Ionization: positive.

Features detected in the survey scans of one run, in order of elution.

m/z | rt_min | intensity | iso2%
392.313 | 17.02 | 6.1e1 | -
193.159 | 17.02 | 5.6e1 | -
254.246 | 17.02 | 5.6e1 | -
240.233 | 17.02 | 4.3e1 | -
390.298 | 17.02 | 4.2e1 | -
699.655 | 17.02 | 2.7e1 | -
208.168 | 17.02 | 1.9e1 | -
650.663 | 17.03 | 5.7e1 | -
340.024 | 17.03 | 3.6e1 | -
340.526 | 17.04 | 2.6e1 | -
520.491 | 17.04 | 2.0e1 | -
622.628 | 17.05 | 5.7e1 | -
652.658 | 17.05 | 3.7e1 | -
631.583 | 17.05 | 2.8e1 | -
555.446 | 17.05 | 2.0e1 | -
663.637 | 17.05 | 2.0e1 | -
525.406 | 17.05 | 1.7e1 | -
535.501 | 17.05 | 1.7e1 | -
568.575 | 17.06 | 5.7e1 | -
636.634 | 17.06 | 5.2e1 | -
529.429 | 17.06 | 2.6e1 | -
575.411 | 17.06 | 2.4e1 | -
414.265 | 17.06 | 1.8e1 | -
495.450 | 17.06 | 1.6e1 | -
618.597 | 17.07 | 7.0e1 | -
590.560 | 17.07 | 6.6e1 | -
596.616 | 17.07 | 6.4e1 | -
536.511 | 17.07 | 5.8e1 | -
610.620 | 17.07 | 4.5e1 | -
638.652 | 17.07 | 4.4e1 | -
391.289 | 17.07 | 3.9e1 | -
672.629 | 17.07 | 3.5e1 | -
642.593 | 17.07 | 3.1e1 | -
528.426 | 17.07 | 2.3e1 | -
587.515 | 17.07 | 2.2e1 | -
438.386 | 17.07 | 1.9e1 | -
505.449 | 17.07 | 1.6e1 | -
634.621 | 17.07 | 6.2e1 | -
524.520 | 17.07 | 4.7e1 | -
621.606 | 17.07 | 4.4e1 | -
595.596 | 17.07 | 3.8e1 | -
688.674 | 17.07 | 2.8e1 | -
523.494 | 17.07 | 2.1e1 | -
503.435 | 17.07 | 1.8e1 | -
554.561 | 17.08 | 5.6e1 | -
548.505 | 17.08 | 4.6e1 | -
692.696 | 17.08 | 2.1e1 | -
141.955 | 17.08 | 1.8e1 | -
578.561 | 17.09 | 6.8e1 | -
648.635 | 17.09 | 6.3e1 | -
632.607 | 17.09 | 6.1e1 | -
413.266 | 17.09 | 6.1e1 | -
582.587 | 17.09 | 5.9e1 | -
576.545 | 17.09 | 5.8e1 | -
357.262 | 17.09 | 4.8e1 | -
602.563 | 17.09 | 4.7e1 | -
588.545 | 17.09 | 4.6e1 | -
581.586 | 17.09 | 4.2e1 | -
540.545 | 17.09 | 3.9e1 | -
487.369 | 17.09 | 3.9e1 | -
532.486 | 17.09 | 3.0e1 | -
102.090 | 17.09 | 2.4e1 | -
646.625 | 17.10 | 6.0e1 | -
616.577 | 17.10 | 5.3e1 | -
614.538 | 17.10 | 4.4e1 | -
607.594 | 17.10 | 4.3e1 | -
415.289 | 17.10 | 3.1e1 | -
570.451 | 17.10 | 2.8e1 | -
544.481 | 17.10 | 2.4e1 | -
702.695 | 17.10 | 2.3e1 | -
414.275 | 17.10 | 2.0e1 | -
484.484 | 17.10 | 1.9e1 | -
557.460 | 17.10 | 1.6e1 | -
562.529 | 17.11 | 5.9e1 | -
182.190 | 17.11 | 5.6e1 | -
401.294 | 17.11 | 4.7e1 | -
660.638 | 17.11 | 4.5e1 | -
563.524 | 17.11 | 2.7e1 | -
692.702 | 17.11 | 2.7e1 | -
718.712 | 17.11 | 2.3e1 | -
420.310 | 17.11 | 1.7e1 | -
620.610 | 17.12 | 7.3e1 | -
608.609 | 17.12 | 7.3e1 | -
648.646 | 17.12 | 5.7e1 | -
630.592 | 17.12 | 4.0e1 | -
512.515 | 17.12 | 3.6e1 | -
419.318 | 17.12 | 3.6e1 | -
574.521 | 17.12 | 3.5e1 | -
494.452 | 17.12 | 3.3e1 | -
406.324 | 17.12 | 3.3e1 | -
560.517 | 17.12 | 3.2e1 | -
656.606 | 17.12 | 3.1e1 | -
594.590 | 17.12 | 7.9e1 | -
536.519 | 17.12 | 4.9e1 | -
443.336 | 17.12 | 4.6e1 | -
520.477 | 17.12 | 3.4e1 | -
666.689 | 17.12 | 2.4e1 | -
504.442 | 17.12 | 1.5e1 | -
385.289 | 17.13 | 5.4e1 | -
534.496 | 17.13 | 4.1e1 | -
666.671 | 17.13 | 3.4e1 | -
313.231 | 17.13 | 3.4e1 | -
619.592 | 17.13 | 3.2e1 | -
615.544 | 17.13 | 3.0e1 | -
355.283 | 17.13 | 2.4e1 | -
696.634 | 17.13 | 2.2e1 | -
585.488 | 17.13 | 2.0e1 | -
596.608 | 17.14 | 6.1e1 | -
624.640 | 17.14 | 4.3e1 | -
593.585 | 17.14 | 4.2e1 | -
371.279 | 17.14 | 4.1e1 | -
522.493 | 17.14 | 4.0e1 | -
508.476 | 17.14 | 3.4e1 | -
649.636 | 17.14 | 3.2e1 | -
528.418 | 17.14 | 2.6e1 | -
569.579 | 17.14 | 2.3e1 | -
484.476 | 17.14 | 2.1e1 | -
518.466 | 17.14 | 2.0e1 | -
674.651 | 17.15 | 4.5e1 | -
623.629 | 17.15 | 3.7e1 | -
605.569 | 17.15 | 3.5e1 | -
603.560 | 17.15 | 3.4e1 | -
611.628 | 17.15 | 3.4e1 | -
642.593 | 17.15 | 3.3e1 | -
617.573 | 17.15 | 2.9e1 | -
480.452 | 17.15 | 2.2e1 | -
545.472 | 17.15 | 2.0e1 | -
657.591 | 17.15 | 1.9e1 | -
632.613 | 17.16 | 7.4e1 | -
548.515 | 17.16 | 4.6e1 | -
583.596 | 17.16 | 3.2e1 | -
665.683 | 17.16 | 2.6e1 | -
391.281 | 17.16 | 2.5e1 | -
555.578 | 17.16 | 2.1e1 | -
505.434 | 17.16 | 1.9e1 | -
566.560 | 17.17 | 7.3e1 | -
650.647 | 17.17 | 5.7e1 | -
630.587 | 17.17 | 5.2e1 | -
546.495 | 17.17 | 2.9e1 | -
518.466 | 17.17 | 2.0e1 | -
261.133 | 17.17 | 1.8e1 | -
419.312 | 17.18 | 4.9e1 | -
567.562 | 17.18 | 4.6e1 | -
522.502 | 17.18 | 3.7e1 | -
141.960 | 17.18 | 2.6e1 | -
494.464 | 17.18 | 2.3e1 | -
573.511 | 17.18 | 1.8e1 | -
728.696 | 17.18 | 1.6e1 | -
554.554 | 17.18 | 5.4e1 | -
662.654 | 17.18 | 4.5e1 | -
445.314 | 17.18 | 3.9e1 | -
676.672 | 17.18 | 3.6e1 | -
1347.881 | 17.18 | 3.5e1 | -
652.670 | 17.18 | 3.4e1 | -
589.538 | 17.18 | 2.7e1 | -
623.611 | 17.18 | 2.6e1 | -
531.370 | 17.18 | 2.2e1 | -
680.481 | 17.19 | 7.7e1 | -
701.406 | 17.19 | 5.9e1 | -
591.567 | 17.19 | 3.5e1 | -
355.289 | 17.19 | 2.8e1 | -
473.345 | 17.19 | 2.5e1 | -
526.423 | 17.19 | 2.3e1 | -
533.494 | 17.19 | 1.9e1 | -
677.493 | 17.19 | 1.9e1 | -
710.534 | 17.20 | 6.7e1 | -
540.544 | 17.20 | 5.1e1 | -
737.531 | 17.20 | 4.4e1 | -
638.647 | 17.20 | 3.8e1 | -
672.642 | 17.20 | 3.7e1 | -
844.638 | 17.20 | 3.6e1 | -
103.956 | 17.20 | 2.9e1 | -
645.607 | 17.20 | 2.7e1 | -
482.441 | 17.20 | 2.7e1 | -
747.523 | 17.21 | 8.0e1 | 32
608.610 | 17.21 | 7.3e1 | -
582.597 | 17.21 | 6.3e1 | -
736.535 | 17.21 | 5.5e1 | -
743.487 | 17.21 | 4.1e1 | -
649.653 | 17.21 | 3.3e1 | -
651.661 | 17.21 | 2.7e1 | -
466.418 | 17.21 | 2.2e1 | -
578.559 | 17.22 | 8.0e1 | -
636.629 | 17.22 | 5.5e1 | -
536.515 | 17.22 | 5.2e1 | -
635.624 | 17.22 | 4.2e1 | -
217.103 | 17.22 | 3.2e1 | -
623.627 | 17.22 | 3.2e1 | -
551.534 | 17.22 | 2.9e1 | -
508.488 | 17.22 | 2.9e1 | -
570.463 | 17.22 | 2.8e1 | -
702.674 | 17.22 | 2.1e1 | -
523.500 | 17.22 | 1.9e1 | -
644.609 | 17.23 | 5.0e1 | -
540.550 | 17.23 | 4.9e1 | -
602.563 | 17.23 | 4.8e1 | -
574.530 | 17.23 | 4.4e1 | -
533.360 | 17.23 | 2.2e1 | -
470.467 | 17.23 | 1.6e1 | -
226.952 | 17.23 | 1.6e1 | -
604.570 | 17.23 | 6.9e1 | -
524.511 | 17.23 | 6.4e1 | -
399.309 | 17.23 | 5.3e1 | -
526.532 | 17.23 | 3.7e1 | -
743.510 | 17.23 | 2.9e1 | -
503.428 | 17.23 | 2.6e1 | -
528.550 | 17.23 | 1.7e1 | -
618.587 | 17.24 | 6.8e1 | -
621.623 | 17.24 | 3.6e1 | -
688.676 | 17.24 | 3.6e1 | -
313.233 | 17.24 | 3.3e1 | -
553.542 | 17.24 | 3.2e1 | -
512.526 | 17.24 | 2.8e1 | -
420.321 | 17.24 | 1.9e1 | -
424.362 | 17.24 | 1.8e1 | -
688.449 | 17.24 | 1.5e1 | -
102.128 | 17.25 | 3.2e1 | -
531.383 | 17.25 | 3.1e1 | -
631.589 | 17.25 | 2.9e1 | -
129.988 | 17.25 | 2.8e1 | -
429.313 | 17.25 | 2.8e1 | -
441.306 | 17.26 | 4.3e1 | -
605.577 | 17.26 | 3.6e1 | -
633.612 | 17.26 | 3.3e1 | -
589.549 | 17.26 | 2.5e1 | -
527.420 | 17.26 | 2.4e1 | -
569.590 | 17.26 | 2.2e1 | -
679.693 | 17.26 | 1.9e1 | -
627.539 | 17.26 | 1.5e1 | -
624.636 | 17.27 | 4.9e1 | -
643.593 | 17.27 | 2.8e1 | -
702.684 | 17.27 | 2.4e1 | -
570.604 | 17.27 | 2.1e1 | -
680.717 | 17.27 | 2.0e1 | -
394.334 | 17.27 | 1.8e1 | -
504.438 | 17.27 | 1.7e1 | -
636.637 | 17.28 | 6.1e1 | -
548.509 | 17.28 | 4.9e1 | -
712.226 | 17.28 | 4.9e1 | -
621.612 | 17.28 | 3.8e1 | -
429.323 | 17.28 | 3.0e1 | -
541.554 | 17.28 | 2.5e1 | -
688.191 | 17.28 | 2.5e1 | -
592.576 | 17.28 | 7.3e1 | -
634.618 | 17.28 | 6.5e1 | -
582.585 | 17.28 | 6.0e1 | -
646.622 | 17.28 | 5.8e1 | -
579.565 | 17.28 | 3.8e1 | -
385.289 | 17.28 | 3.5e1 | -
713.241 | 17.28 | 3.4e1 | -
718.724 | 17.28 | 2.1e1 | -
129.992 | 17.28 | 1.9e1 | -
521.470 | 17.28 | 1.9e1 | -
516.446 | 17.28 | 1.7e1 | -
250.175 | 17.28 | 1.6e1 | -
550.527 | 17.29 | 6.1e1 | -
487.362 | 17.29 | 4.2e1 | -
712.238 | 17.29 | 4.1e1 | -
664.672 | 17.29 | 3.4e1 | -
577.558 | 17.29 | 3.3e1 | -
705.118 | 17.29 | 2.4e1 | -
611.638 | 17.29 | 2.4e1 | -
670.613 | 17.29 | 2.2e1 | -
533.485 | 17.29 | 2.0e1 | -
480.445 | 17.29 | 1.9e1 | -
141.963 | 17.29 | 1.8e1 | -
700.214 | 17.30 | 7.4e1 | -
648.642 | 17.30 | 5.7e1 | -
616.568 | 17.30 | 5.6e1 | -
660.638 | 17.30 | 5.0e1 | -
355.277 | 17.30 | 4.1e1 | -
609.614 | 17.30 | 4.0e1 | -
678.680 | 17.30 | 3.3e1 | -
656.610 | 17.30 | 3.0e1 | -
714.226 | 17.30 | 3.0e1 | -
601.540 | 17.30 | 2.2e1 | -
564.546 | 17.31 | 7.4e1 | -
593.583 | 17.31 | 4.7e1 | -
556.570 | 17.31 | 2.6e1 | -
542.555 | 17.31 | 2.2e1 | -
465.424 | 17.31 | 1.7e1 | -
662.654 | 17.32 | 5.1e1 | -
560.512 | 17.32 | 4.8e1 | -
526.530 | 17.32 | 4.8e1 | -
510.498 | 17.32 | 3.8e1 | -
633.593 | 17.32 | 3.7e1 | -
520.482 | 17.32 | 3.1e1 | -
482.475 | 17.32 | 2.4e1 | -
534.486 | 17.33 | 4.0e1 | -
701.214 | 17.33 | 3.5e1 | -
692.681 | 17.33 | 2.7e1 | -
570.473 | 17.33 | 2.5e1 | -
689.178 | 17.33 | 2.4e1 | -
673.646 | 17.33 | 2.3e1 | -
102.090 | 17.33 | 1.9e1 | -
953.681 | 17.33 | 1.7e1 | -
124.086 | 17.33 | 1.5e1 | -
415.301 | 17.33 | 1.5e1 | -
650.653 | 17.34 | 4.8e1 | -
602.556 | 17.34 | 4.2e1 | -
591.560 | 17.34 | 3.2e1 | -
525.508 | 17.34 | 2.3e1 | -
687.654 | 17.34 | 2.3e1 | -
561.507 | 17.34 | 2.1e1 | -
707.510 | 17.34 | 1.9e1 | -
708.508 | 17.34 | 4.5e1 | -
577.535 | 17.34 | 3.2e1 | -
533.363 | 17.34 | 2.3e1 | -
491.427 | 17.34 | 2.3e1 | -
646.613 | 17.35 | 5.0e1 | -
534.498 | 17.35 | 4.4e1 | -
581.572 | 17.35 | 3.9e1 | -
676.658 | 17.35 | 3.8e1 | -
217.108 | 17.35 | 3.0e1 | -
603.551 | 17.35 | 2.9e1 | -
578.566 | 17.36 | 7.0e1 | -
554.558 | 17.36 | 5.0e1 | -
520.474 | 17.36 | 3.5e1 | -
678.668 | 17.36 | 3.2e1 | -
512.511 | 17.36 | 3.1e1 | -
716.710 | 17.36 | 2.2e1 | -
582.590 | 17.37 | 6.5e1 | -
524.512 | 17.37 | 5.3e1 | -
568.573 | 17.37 | 5.2e1 | -
575.530 | 17.37 | 2.4e1 | -
602.565 | 17.38 | 4.7e1 | -
691.508 | 17.38 | 4.7e1 | -
385.291 | 17.38 | 4.6e1 | -
644.608 | 17.38 | 4.2e1 | -
560.523 | 17.38 | 3.1e1 | -
327.246 | 17.38 | 2.2e1 | -
598.619 | 17.38 | 2.1e1 | -
705.690 | 17.38 | 2.0e1 | -
493.450 | 17.38 | 1.7e1 | -
485.381 | 17.38 | 1.6e1 | -
610.615 | 17.39 | 6.9e1 | -
576.543 | 17.39 | 5.4e1 | -
666.666 | 17.39 | 4.1e1 | -
642.585 | 17.39 | 3.0e1 | -
637.632 | 17.39 | 2.8e1 | -
704.684 | 17.39 | 2.5e1 | -
596.604 | 17.39 | 6.4e1 | -
560.504 | 17.39 | 4.4e1 | -
546.489 | 17.39 | 3.4e1 | -
629.584 | 17.39 | 2.6e1 | -
341.259 | 17.39 | 1.9e1 | -
714.685 | 17.39 | 1.8e1 | -
588.538 | 17.40 | 4.6e1 | -
609.621 | 17.40 | 4.1e1 | -
445.315 | 17.40 | 3.9e1 | -
658.615 | 17.40 | 3.7e1 | -
569.579 | 17.40 | 2.9e1 | -
677.669 | 17.40 | 2.3e1 | -
504.436 | 17.40 | 1.9e1 | -
626.644 | 17.40 | 1.6e1 | -
700.234 | 17.40 | 1.6e1 | -
685.440 | 17.41 | 4.4e1 | -
579.565 | 17.41 | 4.3e1 | -
567.560 | 17.41 | 3.6e1 | -
526.537 | 17.41 | 3.5e1 | -
496.479 | 17.41 | 3.3e1 | -
600.542 | 17.41 | 3.2e1 | -
508.472 | 17.41 | 2.9e1 | -
621.427 | 17.41 | 2.9e1 | -
816.659 | 17.41 | 1.5e1 | -
634.636 | 17.42 | 7.0e1 | -
622.622 | 17.42 | 7.0e1 | -
624.633 | 17.42 | 5.0e1 | -
399.313 | 17.42 | 4.0e1 | -
676.675 | 17.42 | 3.7e1 | -
429.312 | 17.42 | 3.4e1 | -
583.594 | 17.42 | 2.8e1 | -
265.964 | 17.42 | 2.4e1 | -
777.570 | 17.42 | 2.2e1 | -
494.454 | 17.42 | 2.0e1 | -
608.604 | 17.43 | 7.3e1 | -
606.589 | 17.43 | 7.1e1 | -
540.537 | 17.43 | 5.4e1 | -
664.670 | 17.43 | 4.9e1 | -
706.724 | 17.43 | 1.9e1 | -
273.166 | 17.44 | 2.9e1 | -
366.319 | 17.44 | 1.9e1 | -
648.634 | 17.45 | 5.5e1 | -
595.598 | 17.45 | 5.0e1 | -
625.651 | 17.45 | 3.1e1 | -
765.526 | 17.45 | 2.3e1 | -
380.333 | 17.45 | 2.0e1 | -
509.470 | 17.45 | 1.9e1 | -
554.550 | 17.45 | 4.4e1 | -
638.659 | 17.45 | 3.8e1 | -
512.521 | 17.45 | 3.4e1 | -
406.331 | 17.45 | 2.8e1 | -
698.632 | 17.45 | 1.5e1 | -
406.322 | 17.46 | 2.6e1 | -
341.267 | 17.46 | 2.6e1 | -
473.344 | 17.46 | 2.3e1 | -
521.467 | 17.46 | 1.9e1 | -
733.546 | 17.46 | 1.8e1 | -
616.570 | 17.47 | 5.2e1 | -
646.629 | 17.47 | 4.5e1 | -
